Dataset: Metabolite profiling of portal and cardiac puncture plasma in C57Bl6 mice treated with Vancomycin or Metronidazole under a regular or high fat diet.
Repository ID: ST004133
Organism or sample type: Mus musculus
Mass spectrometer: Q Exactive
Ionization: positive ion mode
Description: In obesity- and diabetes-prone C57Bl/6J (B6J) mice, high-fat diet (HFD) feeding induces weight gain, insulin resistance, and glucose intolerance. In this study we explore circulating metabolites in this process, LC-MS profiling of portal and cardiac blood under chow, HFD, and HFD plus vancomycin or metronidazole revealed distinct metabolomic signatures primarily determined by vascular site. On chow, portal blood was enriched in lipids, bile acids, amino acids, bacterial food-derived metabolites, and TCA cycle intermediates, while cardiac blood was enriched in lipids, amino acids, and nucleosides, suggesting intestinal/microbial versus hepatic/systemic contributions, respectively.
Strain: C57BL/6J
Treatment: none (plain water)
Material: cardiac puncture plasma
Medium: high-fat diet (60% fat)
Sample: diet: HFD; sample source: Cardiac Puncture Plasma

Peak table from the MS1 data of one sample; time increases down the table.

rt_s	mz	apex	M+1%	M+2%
478	562.323	4.2e5	-	-
478	786.593	2.3e5	52	22
478	467.105	2.2e5	16	-
478	261.020	2.2e5	-	-
478	535.092	2.0e5	-	-
478	578.133	1.8e5	23	-
478	646.120	1.7e5	21	-
478	504.339	1.4e6	29	3
478	546.350	4.7e5	26	-
478	615.367	4.3e5	30	7
478	630.349	1.7e5	-	-
478	572.326	1.6e5	31	-
479	202.117	1.2e6	-	-
479	370.049	2.6e5	-	-
479	468.305	2.1e6	26	5
479	534.313	2.7e5	30	-
479	601.316	2.3e5	29	-
479	490.287	1.1e6	22	-
479	506.261	8.5e5	27	6
479	512.332	5.1e5	-	-
479	550.287	2.2e5	30	-
479	348.068	1.9e6	11	-
480	132.065	3.5e5	-	-
480	131.117	2.5e5	-	-
480	118.060	3.6e5	-	-
480	355.279	7.2e5	23	4
480	474.288	2.6e5	20	-
481	126.091	3.2e5	-	-
481	114.091	4.8e5	-	-
481	143.153	3.8e5	-	-
482	487.296	3.7e5	40	-
482	106.086	3.5e5	-	-
482	304.173	2.7e5	-	-
482	114.091	5.6e5	7	-
482	173.077	3.3e5	-	-
482	139.122	2.9e5	-	-
482	165.099	1.9e5	-	-
483	143.117	1.4e6	6	-
483	144.981	5.9e5	8	-
483	76.039	4.1e5	-	-
483	270.108	4.1e5	17	8
483	530.826	2.0e5	80	-
483	571.785	1.7e5	-	-
483	126.091	9.2e5	-	-
483	217.103	2.1e5	-	-
483	552.808	1.7e5	25	-
483	563.798	2.0e5	30	-
484	254.134	5.5e5	-	-
484	334.257	4.4e5	16	-
484	126.091	6.1e5	-	-
484	204.675	1.9e5	-	-
485	171.184	5.2e5	13	-
485	535.296	1.9e5	-	-
485	354.137	2.3e5	16	-
485	189.051	1.8e5	-	-
485	120.002	9.0e5	-	-
485	558.291	3.0e5	32	-
486	534.293	7.8e5	-	-
486	144.981	5.4e5	-	-
486	391.120	4.0e5	20	-
486	542.319	3.8e5	29	-
486	546.350	3.3e5	28	-
486	562.323	2.7e5	32	-
486	135.976	2.4e5	-	-
486	208.971	2.2e5	-	-
486	116.034	1.7e5	-	-
486	155.042	1.4e6	5	-
486	177.024	1.1e6	4	-
486	518.319	9.3e5	24	-
486	192.998	6.1e5	7	8
486	171.016	5.0e5	-	-
486	87.055	3.2e5	-	-
486	152.067	2.4e5	-	-
486	625.331	1.6e5	55	-
486	443.269	1.6e5	-	-
486	76.075	4.9e5	-	-
486	647.313	2.2e5	75	-
486	134.044	1.9e5	-	-
486	213.037	1.8e5	-	-
486	174.049	1.8e5	-	-
487	427.300	2.8e5	47	-
487	175.082	1.7e5	-	-
488	76.075	2.5e6	-	-
488	345.136	9.9e5	17	5
488	130.049	1.2e6	-	-
488	496.301	5.3e5	16	-
490	151.143	2.6e6	6	-
490	116.070	4.8e5	-	-
490	84.044	4.3e5	-	-
490	496.802	2.5e5	-	-
490	133.060	8.9e5	-	-
490	101.070	5.4e5	-	-
490	509.309	2.4e5	22	-
491	467.298	1.7e5	45	-
491	222.987	2.4e5	-	-
491	195.122	7.2e5	9	-
491	359.088	6.2e5	-	-
491	302.157	4.2e5	-	-
491	375.062	3.1e5	-	-
492	168.005	6.3e5	-	-
492	203.113	5.3e5	-	-
492	85.047	1.8e5	-	-
492	527.140	6.0e5	-	-
492	127.049	2.1e5	-	-
492	695.186	2.6e5	-	-
492	272.206	2.4e5	-	-
492	248.168	2.3e5	-	-
492	239.147	2.1e5	-	-
493	101.070	2.3e6	-	-
493	148.073	2.0e6	6	-
493	315.125	1.4e6	-	-
493	207.013	1.3e6	6	-
493	488.164	1.1e6	29	-
493	171.075	9.2e5	18	-
493	244.585	7.8e5	28	-
493	337.107	6.6e5	-	-
493	526.120	2.3e5	-	-
493	543.113	2.3e5	-	-
493	409.112	1.7e5	-	-
493	167.021	1.9e6	-	-
493	70.065	1.9e6	-	-
493	171.148	8.2e5	-	-
493	170.055	7.1e5	-	-
493	102.054	3.5e5	-	-
493	154.097	2.5e5	-	-
493	129.065	1.9e5	-	-
493	116.065	5.2e5	-	-
493	116.065	4.0e5	-	-
493	219.096	3.6e5	-	-
493	247.165	1.1e6	-	-
493	132.101	7.7e5	-	-
493	161.091	3.6e5	-	-
493	391.281	2.5e5	-	-
493	316.128	1.7e5	-	-
493	159.966	1.6e5	-	-
494	188.033	1.6e5	-	-
494	186.028	2.5e5	-	-
494	128.070	1.6e5	-	-
494	203.138	7.6e5	10	-
495	124.086	1.7e5	-	-
495	104.106	2.1e6	-	-
495	114.066	2.6e5	-	-
495	506.203	2.3e5	-	-
495	240.100	5.2e5	16	-
495	217.128	2.6e5	-	-
496	138.052	4.7e5	-	-
496	518.816	4.2e5	50	-
496	160.033	3.4e5	-	-
496	276.178	2.8e5	-	-
496	180.571	1.8e5	-	-
496	512.332	1.6e5	16	-
497	172.058	8.7e5	22	-
497	382.117	5.3e5	20	-
497	220.018	4.7e5	-	-
497	398.090	6.4e5	20	12
497	385.289	1.6e5	-	-
499	100.075	2.2e5	-	-
499	148.113	2.4e5	-	-
499	531.321	1.7e5	-	-
500	489.311	1.7e5	-	-
501	243.181	1.2e6	-	-
501	207.205	1.1e6	15	-
501	245.179	3.6e5	-	-
501	90.976	1.9e5	-	-
502	365.114	8.7e5	19	-
502	199.156	3.7e5	-	-
503	541.329	2.4e5	-	-
504	540.327	1.1e6	62	-
504	144.981	6.6e5	-	-
504	357.294	4.1e5	20	-
504	173.200	2.6e5	-	-
504	136.047	1.3e6	-	-
504	276.142	5.6e5	15	-
504	385.289	4.7e5	24	-
504	146.979	4.0e5	-	-
505	379.173	1.1e6	24	-
505	133.073	7.8e5	-	-
505	105.110	1.0e6	-	-
505	288.142	1.7e5	-	-
506	133.073	2.3e6	-	-
506	375.713	6.0e5	45	-
507	202.074	5.2e5	-	-
507	286.123	1.6e5	-	-
507	547.264	8.9e5	25	-
507	188.977	2.8e5	-	-
507	152.021	2.7e5	-	-
507	163.964	2.4e5	-	-
507	432.168	2.1e5	-	-
507	403.140	1.8e5	-	-
507	163.122	4.4e5	-	-
507	234.000	3.9e5	-	-
507	131.533	3.5e5	-	-
507	525.282	3.2e5	32	-
507	167.153	2.4e5	-	-
507	130.159	1.7e5	-	-
507	90.054	2.1e6	3	-
507	438.176	3.0e5	-	-
507	162.075	1.9e5	-	-
508	678.330	6.4e5	-	-
508	176.040	5.3e5	-	-
